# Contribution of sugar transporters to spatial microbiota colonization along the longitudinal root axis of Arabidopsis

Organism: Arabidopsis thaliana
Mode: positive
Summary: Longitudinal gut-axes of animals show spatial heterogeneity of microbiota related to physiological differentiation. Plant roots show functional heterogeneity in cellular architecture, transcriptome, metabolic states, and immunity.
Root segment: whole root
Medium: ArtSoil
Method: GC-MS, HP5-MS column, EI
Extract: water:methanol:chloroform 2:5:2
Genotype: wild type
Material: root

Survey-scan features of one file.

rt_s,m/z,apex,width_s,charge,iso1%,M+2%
666,217.074,3.9e4,1,-,-,-
666,348.162,4.6e3,1,-,-,-
667,160.080,1.8e4,2,1,19,8
667,244.085,7.8e3,2,-,-,-
667,190.122,7.7e3,2,-,-,-
667,115.078,4.1e3,2,-,-,-
667,117.036,3.3e4,2,1,12,-
667,306.139,3.1e4,2,1,28,14
667,163.098,2.8e4,1,1,19,11
667,216.088,2.8e4,2,-,-,-
667,130.036,1.8e4,2,-,-,-
667,189.130,1.6e4,1,-,-,-
667,334.134,1.5e4,1,1,31,15
667,70.028,1.5e4,2,-,-,-
667,292.123,1.5e4,2,-,-,-
667,174.078,1.3e4,1,-,-,-
667,132.033,1.3e4,2,-,-,-
667,204.093,1.2e4,1,-,-,-
667,142.067,1.2e4,1,-,-,-
667,349.158,1.2e4,1,1,35,15
667,235.118,1.0e4,2,-,-,-
667,245.071,9.4e3,2,-,-,-
667,172.095,9.4e3,2,-,-,-
667,116.087,8.0e3,2,-,-,-
667,221.089,6.5e3,2,-,-,-
667,205.105,5.8e3,2,-,-,-
667,128.053,4.2e3,2,-,-,-
667,234.251,3.9e3,1,-,-,-
667,143.055,3.8e3,2,-,-,-
667,144.053,3.7e3,4,-,-,-
668,131.036,3.0e4,2,-,-,-
668,150.053,7.2e3,2,-,-,-
668,103.018,6.4e3,2,-,-,-
668,151.042,4.3e3,2,-,-,-
668,144.051,4.3e3,1,-,-,-
668,98.043,4.1e3,3,-,-,-
668,60.029,4.1e3,2,-,-,-
668,91.057,3.9e3,3,-,-,-
668,135.038,3.8e3,2,-,-,-
668,133.043,3.4e4,2,-,-,-
